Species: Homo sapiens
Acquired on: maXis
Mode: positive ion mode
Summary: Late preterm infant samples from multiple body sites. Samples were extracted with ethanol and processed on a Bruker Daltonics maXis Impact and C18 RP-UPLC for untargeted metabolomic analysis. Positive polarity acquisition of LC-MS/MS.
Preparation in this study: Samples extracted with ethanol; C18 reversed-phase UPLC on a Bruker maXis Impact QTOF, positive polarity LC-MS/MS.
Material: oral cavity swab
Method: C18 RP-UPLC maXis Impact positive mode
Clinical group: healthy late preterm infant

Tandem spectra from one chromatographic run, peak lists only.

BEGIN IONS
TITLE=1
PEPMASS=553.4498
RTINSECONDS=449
71.090 6
85.105 18
89.063 87
90.067 7
99.121 6
111.121 4
113.136 8
127.152 8
131.074 4
133.090 100
134.095 7
177.118 40
178.122 4
180.996 8
183.217 8
296.202 6
318.217 7
318.719 4
340.231 93
340.732 31
341.234 11
371.235 9
END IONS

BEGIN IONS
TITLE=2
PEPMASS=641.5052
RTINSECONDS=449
71.089 5
85.104 16
89.063 68
113.136 5
117.094 9
127.150 5
133.091 100
134.093 6
141.169 5
177.118 51
178.120 5
183.217 16
217.113 8
227.245 5
271.273 5
325.210 58
326.213 7
337.115 33
338.118 8
428.287 67
428.788 29
429.290 7
END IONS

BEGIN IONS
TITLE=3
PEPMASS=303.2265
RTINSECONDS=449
71.017 26
89.027 100
90.030 5
99.012 7
117.022 6
145.092 14
230.155 4
293.077 4
END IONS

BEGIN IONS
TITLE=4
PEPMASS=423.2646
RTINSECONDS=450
134.989 12
153.000 46
162.984 36
180.995 100
181.999 5
199.006 15
237.060 4
END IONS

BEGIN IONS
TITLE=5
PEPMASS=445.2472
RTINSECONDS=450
179.074 4
259.042 4
315.107 4
333.119 3
389.183 6
443.349 100
445.247 13
END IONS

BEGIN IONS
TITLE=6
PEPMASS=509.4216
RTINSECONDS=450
71.090 12
85.105 22
87.049 4
89.063 96
99.120 5
113.134 4
133.090 98
134.092 5
177.117 29
178.121 5
183.217 8
274.190 6
283.181 6
296.204 100
296.704 37
297.206 8
327.211 8
341.118 5
367.095 10
385.104 6
441.170 10
507.332 9
END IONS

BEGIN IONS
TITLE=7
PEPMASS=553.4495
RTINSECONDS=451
71.089 8
85.104 17
87.049 4
89.064 79
90.067 5
113.137 4
117.094 5
127.150 6
131.075 4
133.090 100
134.095 6
141.171 4
177.118 37
178.121 5
183.216 14
221.144 5
296.203 5
318.217 5
327.211 7
340.231 40
340.731 13
371.241 8
END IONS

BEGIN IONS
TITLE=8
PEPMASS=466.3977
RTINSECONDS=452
71.089 12
85.105 19
89.063 100
99.120 7
111.121 5
113.137 5
133.090 87
134.094 9
151.102 5
153.000 23
161.070 8
162.983 19
177.117 34
180.996 76
183.218 7
199.005 20
237.059 11
239.155 8
252.176 27
283.184 14
311.139 5
399.336 5
END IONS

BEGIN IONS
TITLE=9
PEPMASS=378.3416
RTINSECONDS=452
71.089 17
81.074 5
85.104 31
89.063 100
105.073 4
107.074 8
133.089 60
134.091 6
145.107 8
148.060 6
149.066 5
151.100 18
159.121 9
177.117 13
185.135 5
192.963 4
195.127 33
196.134 4
228.985 6
230.157 11
251.089 6
355.220 4
END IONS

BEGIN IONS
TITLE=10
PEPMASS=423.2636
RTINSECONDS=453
89.062 4
133.090 3
134.988 11
152.999 48
162.984 36
180.995 100
181.999 4
199.006 15
237.059 5
END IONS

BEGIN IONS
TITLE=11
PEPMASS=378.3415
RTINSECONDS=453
71.089 16
81.074 4
85.104 33
89.063 100
90.066 5
95.090 4
107.076 8
133.089 50
134.093 4
145.106 5
147.120 5
151.100 19
159.121 4
177.116 18
183.214 5
189.137 3
195.127 36
196.129 4
199.152 6
230.160 10
END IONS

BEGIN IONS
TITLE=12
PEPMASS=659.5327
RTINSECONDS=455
85.105 9
89.062 49
113.137 4
117.096 7
127.152 5
133.090 100
134.094 10
141.168 5
177.117 50
178.120 5
183.216 17
221.145 10
227.242 5
265.174 5
271.271 11
315.297 10
355.290 7
415.266 4
459.295 15
641.503 19
642.506 8
659.533 9
END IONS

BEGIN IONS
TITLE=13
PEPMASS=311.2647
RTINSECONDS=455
93.074 3
105.036 37
105.075 4
149.064 100
152.997 4
215.038 4
311.266 30
END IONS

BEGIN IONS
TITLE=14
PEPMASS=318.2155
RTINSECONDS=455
89.027 9
105.036 27
106.041 13
145.020 12
148.062 9
149.064 52
150.067 45
161.070 22
163.033 13
181.044 18
183.083 16
189.047 14
205.095 15
207.060 35
225.070 8
227.111 15
233.076 25
251.087 39
277.103 31
296.202 8
296.701 7
318.215 100
END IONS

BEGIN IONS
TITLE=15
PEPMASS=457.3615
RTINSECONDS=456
109.105 2
133.105 1
135.084 1
135.119 2
163.152 1
189.169 6
207.180 11
208.183 2
215.147 2
229.165 11
230.168 2
231.178 2
233.162 7
234.164 1
247.177 4
283.216 1
399.319 4
419.345 1
437.353 7
438.358 2
455.361 8
457.362 100
END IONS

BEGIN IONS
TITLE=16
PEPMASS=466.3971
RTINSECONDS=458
71.089 9
85.104 15
89.063 100
90.066 5
97.103 4
107.073 4
113.137 3
117.093 3
127.152 7
133.090 71
134.094 3
151.104 4
161.068 4
177.116 26
180.996 6
183.217 5
195.128 9
239.154 5
252.177 5
283.182 12
284.188 3
463.315 4
END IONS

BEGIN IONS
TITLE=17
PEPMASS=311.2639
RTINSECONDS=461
105.037 47
109.103 3
121.104 5
149.063 100
311.264 47
END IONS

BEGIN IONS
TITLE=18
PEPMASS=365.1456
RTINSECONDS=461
163.034 7
243.112 6
362.743 6
363.238 6
365.146 100
END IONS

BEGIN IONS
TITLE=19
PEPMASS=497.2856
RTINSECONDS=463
85.105 1
89.063 2
133.089 4
151.044 1
177.118 2
283.184 1
293.147 1
295.163 1
303.193 1
367.147 2
367.218 2
385.156 2
395.214 3
396.218 1
423.216 2
441.222 14
442.225 4
443.221 1
494.353 1
495.271 1
495.349 2
497.285 100
END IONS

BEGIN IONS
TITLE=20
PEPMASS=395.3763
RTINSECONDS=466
81.073 28
89.063 16
93.073 13
95.089 28
105.072 22
107.089 21
109.104 21
117.073 13
131.089 27
133.104 48
135.120 13
143.090 13
145.105 99
147.121 51
157.105 29
159.121 100
161.137 19
173.138 25
199.153 17
213.170 18
255.218 15
395.378 92
END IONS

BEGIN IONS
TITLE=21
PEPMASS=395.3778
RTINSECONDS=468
81.073 23
95.089 26
105.073 28
107.088 18
109.104 21
117.073 15
119.088 20
121.104 16
123.119 18
131.089 30
133.104 51
135.121 14
145.105 96
147.121 53
157.105 30
159.121 100
160.124 13
161.138 23
173.137 32
199.154 23
213.169 21
395.377 79
END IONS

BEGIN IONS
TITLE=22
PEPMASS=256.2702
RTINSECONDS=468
74.064 3
88.079 10
102.094 6
116.108 3
130.126 3
144.142 3
200.206 2
256.269 100
END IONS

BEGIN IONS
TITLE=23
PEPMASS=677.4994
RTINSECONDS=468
133.090 1
270.326 1
337.114 14
338.116 3
365.145 31
366.150 6
631.401 1
675.466 1
677.499 100
END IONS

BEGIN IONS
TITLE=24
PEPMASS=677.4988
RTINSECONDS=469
133.090 1
337.113 22
338.118 4
365.145 42
366.149 9
367.151 1
675.421 1
675.476 1
677.499 100
END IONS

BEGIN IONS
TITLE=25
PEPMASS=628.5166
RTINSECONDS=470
89.063 59
99.121 9
113.136 17
127.151 10
133.089 100
141.168 11
177.116 62
178.123 9
197.233 24
221.144 19
261.117 30
285.287 11
325.204 35
337.111 23
409.141 29
410.139 10
415.263 19
507.216 12
611.483 17
612.493 19
625.411 11
628.518 27
END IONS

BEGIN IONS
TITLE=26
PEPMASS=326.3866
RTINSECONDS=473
81.069 1
95.088 1
184.211 2
185.217 1
186.226 20
187.230 2
326.386 100
END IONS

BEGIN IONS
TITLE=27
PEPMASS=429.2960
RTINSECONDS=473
95.089 4
105.035 6
107.087 6
109.104 5
125.099 23
133.069 5
135.083 6
145.106 7
147.119 5
151.078 50
152.082 6
157.105 4
165.058 6
179.074 60
180.078 6
197.084 27
198.090 4
207.070 13
215.029 5
225.080 71
226.083 6
427.350 100
END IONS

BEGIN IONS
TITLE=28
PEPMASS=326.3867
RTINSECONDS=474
95.087 1
149.134 1
184.209 2
186.227 20
187.228 3
197.019 1
215.025 1
326.386 100
END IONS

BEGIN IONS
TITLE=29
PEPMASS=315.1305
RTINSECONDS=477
105.036 35
106.040 4
149.063 100
150.067 11
END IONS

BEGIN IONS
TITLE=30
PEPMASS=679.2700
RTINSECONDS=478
337.113 46
338.117 9
365.145 100
366.149 25
367.148 5
677.500 32
END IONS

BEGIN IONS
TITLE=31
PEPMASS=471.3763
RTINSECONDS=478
81.074 2
107.087 2
113.025 4
125.098 2
149.134 2
161.138 2
175.154 2
185.016 2
189.119 3
411.358 4
427.332 4
437.353 11
438.356 3
455.375 2
469.346 4
471.376 100
END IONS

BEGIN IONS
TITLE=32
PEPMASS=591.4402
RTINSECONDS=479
411.372 100
412.376 33
413.379 5
429.383 4
589.442 18
END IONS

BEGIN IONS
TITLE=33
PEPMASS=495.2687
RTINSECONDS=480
89.063 15
133.089 23
177.117 4
283.180 10
327.075 6
339.224 6
357.247 4
383.137 25
411.360 6
439.204 56
440.207 12
492.349 7
493.341 93
495.269 100
END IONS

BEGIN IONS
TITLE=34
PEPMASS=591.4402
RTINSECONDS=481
411.372 100
412.376 32
413.379 5
429.381 4
589.442 15
END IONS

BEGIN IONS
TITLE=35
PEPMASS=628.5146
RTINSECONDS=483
71.089 6
85.105 13
89.063 60
117.095 8
133.089 100
134.093 6
141.166 9
177.115 29
197.233 12
221.142 11
285.283 12
325.206 12
329.311 11
333.282 7
337.114 7
415.265 12
611.484 24
612.491 13
625.065 8
625.407 9
625.482 6
628.512 16
END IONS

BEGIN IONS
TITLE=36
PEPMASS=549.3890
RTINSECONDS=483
115.077 1
121.069 1
233.074 1
337.113 7
338.117 2
381.196 1
545.429 1
546.419 20
547.374 12
547.417 9
549.389 100
END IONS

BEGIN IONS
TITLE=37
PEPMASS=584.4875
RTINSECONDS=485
85.105 21
89.063 89
113.134 13
127.149 23
133.090 100
141.165 12
151.076 11
165.096 13
177.118 80
197.229 10
227.131 10
267.165 20
285.285 20
327.207 14
329.314 12
337.108 12
371.237 37
395.214 12
531.242 14
558.027 19
567.457 34
584.482 25
END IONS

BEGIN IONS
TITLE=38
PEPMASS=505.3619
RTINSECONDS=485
125.099 1
186.094 2
285.076 1
377.214 1
501.389 3
502.389 50
503.393 17
505.361 100
END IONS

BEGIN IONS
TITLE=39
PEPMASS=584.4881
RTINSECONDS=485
85.104 15
89.062 57
99.122 10
117.093 12
133.088 100
153.097 12
175.115 12
177.116 33
197.228 10
227.136 16
267.162 11
285.291 14
337.114 11
371.236 28
395.216 38
483.385 11
567.455 33
581.309 13
581.412 16
582.394 15
END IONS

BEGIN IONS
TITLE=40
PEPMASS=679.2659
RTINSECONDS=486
337.112 47
338.116 11
365.145 100
366.147 23
367.152 2
677.398 2
677.498 19
END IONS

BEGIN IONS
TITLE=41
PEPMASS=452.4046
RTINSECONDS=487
85.103 10
89.062 20
93.073 7
121.104 6
133.088 30
149.137 7
159.119 9
177.116 7
239.153 9
389.348 16
417.346 14
437.350 6
449.259 6
449.315 100
450.318 55
END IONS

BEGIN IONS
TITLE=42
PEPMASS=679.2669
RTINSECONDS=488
184.077 3
337.113 49
338.116 11
365.144 100
366.147 24
367.150 3
514.423 5
515.419 2
677.433 3
677.498 8
END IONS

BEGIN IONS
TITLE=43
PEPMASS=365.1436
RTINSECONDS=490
89.063 3
105.035 3
243.104 8
323.086 3
365.144 100
END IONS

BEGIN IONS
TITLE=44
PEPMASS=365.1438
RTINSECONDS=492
89.063 6
105.037 4
107.088 4
243.099 7
365.145 100
END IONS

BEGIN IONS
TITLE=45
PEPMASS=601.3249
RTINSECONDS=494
159.020 1
177.032 3
179.071 13
241.028 1
259.039 16
260.044 2
315.103 39
316.107 5
427.193 2
443.189 4
445.206 2
471.186 10
472.188 2
489.198 1
499.254 12
500.258 3
501.269 4
527.250 17
528.253 5
545.261 17
546.264 4
601.325 100
END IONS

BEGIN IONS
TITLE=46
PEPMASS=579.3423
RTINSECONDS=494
152.997 7
162.982 7
180.993 44
181.997 3
191.015 3
199.004 9
216.994 9
219.010 8
235.005 36
237.057 8
244.989 20
263.000 100
264.004 8
275.073 3
281.011 4
291.069 4
293.121 3
319.065 14
337.076 3
375.128 5
393.139 6
449.203 6
END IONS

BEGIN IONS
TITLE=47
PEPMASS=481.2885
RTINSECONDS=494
109.104 3
121.972 3
351.146 2
423.335 3
425.221 8
443.357 2
444.363 3
479.332 4
481.288 100
END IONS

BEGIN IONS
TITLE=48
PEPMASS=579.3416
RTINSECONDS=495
152.998 6
162.982 8
180.993 48
181.997 3
191.014 3
199.004 9
216.994 8
219.009 9
235.005 36
236.008 3
237.057 9
244.989 20
263.000 100
264.004 10
281.012 4
291.068 4
293.120 4
319.064 15
337.074 3
375.128 4
393.139 6
449.203 7
END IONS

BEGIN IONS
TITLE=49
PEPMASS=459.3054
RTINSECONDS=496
95.089 4
105.039 4
121.106 4
127.042 49
151.006 12
153.021 16
154.025 4
171.031 18
181.019 4
199.028 89
200.032 8
217.039 21
285.188 4
423.337 4
441.345 5
457.298 9
457.361 100
END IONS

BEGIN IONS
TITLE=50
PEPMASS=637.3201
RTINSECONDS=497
147.120 8
239.051 3
295.115 2
325.205 3
337.031 24
338.034 3
393.094 32
394.099 5
469.127 6
525.191 28
526.194 8
581.256 100
582.258 31
583.262 6
637.320 42
END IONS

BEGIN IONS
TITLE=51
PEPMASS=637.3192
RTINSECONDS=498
147.119 10
189.167 2
239.051 4
295.115 3
325.205 3
337.030 28
338.035 4
393.095 40
394.098 6
469.127 6
525.191 30
526.194 8
581.256 100
582.259 30
583.261 5
637.320 35
END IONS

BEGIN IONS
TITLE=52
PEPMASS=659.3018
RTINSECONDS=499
147.120 1
391.170 1
527.200 1
582.263 1
583.271 2
601.331 2
639.328 3
656.458 1
657.375 1
657.472 7
659.302 100
END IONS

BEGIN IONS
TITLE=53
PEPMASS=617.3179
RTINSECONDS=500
179.074 6
259.038 12
269.141 22
275.035 5
315.104 31
317.178 8
331.098 8
331.962 4
389.176 7
393.980 8
413.988 6
456.000 7
476.004 9
477.997 13
487.182 6
540.015 43
543.245 6
558.030 13
561.258 9
614.452 5
615.442 9
617.318 100
END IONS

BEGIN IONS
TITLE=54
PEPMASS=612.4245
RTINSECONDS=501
117.093 3
155.069 3
175.134 2
179.071 4
180.993 9
259.040 2
269.143 5
275.037 2
283.268 4
284.277 2
315.103 6
317.178 7
331.097 3
353.067 2
389.179 4
409.134 2
543.252 2
609.341 4
609.421 4
610.359 2
610.410 3
612.429 100
END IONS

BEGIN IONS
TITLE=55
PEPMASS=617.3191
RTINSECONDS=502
177.033 6
179.071 11
259.038 13
269.142 28
275.034 8
315.103 29
317.179 9
331.099 7
333.112 6
351.149 6
389.177 11
393.979 6
413.984 6
455.998 10
476.002 8
478.000 15
540.017 37
543.245 6
558.027 10
561.257 11
615.456 7
617.319 100
END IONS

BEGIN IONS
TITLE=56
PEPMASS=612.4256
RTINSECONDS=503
117.093 4
155.071 2
167.072 1
175.137 3
180.993 7
209.062 2
259.039 2
269.139 7
275.035 2
283.271 3
315.104 6
317.180 5
331.095 3
389.175 2
447.302 2
487.173 2
515.258 2
561.254 3
609.340 3
609.427 3
610.355 3
612.427 100
END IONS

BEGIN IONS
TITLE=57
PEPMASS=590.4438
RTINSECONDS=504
87.044 6
99.009 5
99.080 9
108.089 18
117.093 17
157.124 9
166.131 6
175.136 15
180.991 10
209.058 10
233.095 4
261.143 5
295.158 6
337.115 6
379.215 9
397.231 18
411.366 12
412.369 5
587.318 4
587.427 100
588.309 4
588.429 43
END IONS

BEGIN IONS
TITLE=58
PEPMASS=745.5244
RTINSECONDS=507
309.285 2
310.291 2
311.289 1
337.113 1
743.487 1
743.528 1
745.524 100
END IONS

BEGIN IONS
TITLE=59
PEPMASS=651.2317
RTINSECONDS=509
184.077 3
309.284 32
310.288 7
337.111 100
338.114 22
339.117 3
END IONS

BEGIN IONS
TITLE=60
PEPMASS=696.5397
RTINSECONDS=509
89.061 3
133.088 5
177.117 2
309.284 100
310.289 26
311.291 3
679.509 3
693.404 2
693.478 3
696.540 4
END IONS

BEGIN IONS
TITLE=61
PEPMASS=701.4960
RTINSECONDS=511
133.089 1
309.278 2
310.290 2
337.110 1
349.053 1
365.141 2
401.239 1
439.383 2
649.352 1
699.486 4
701.496 100
END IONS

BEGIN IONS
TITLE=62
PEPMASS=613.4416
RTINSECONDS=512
153.092 1
195.109 1
309.284 1
310.290 2
311.290 1
317.178 5
318.180 1
610.343 1
610.441 1
611.337 1
611.419 16
611.923 11
613.440 100
END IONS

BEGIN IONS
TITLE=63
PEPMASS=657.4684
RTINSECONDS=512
133.087 2
153.096 1
309.285 2
310.264 1
311.287 2
339.119 1
654.447 2
655.423 3
655.467 2
657.467 100
END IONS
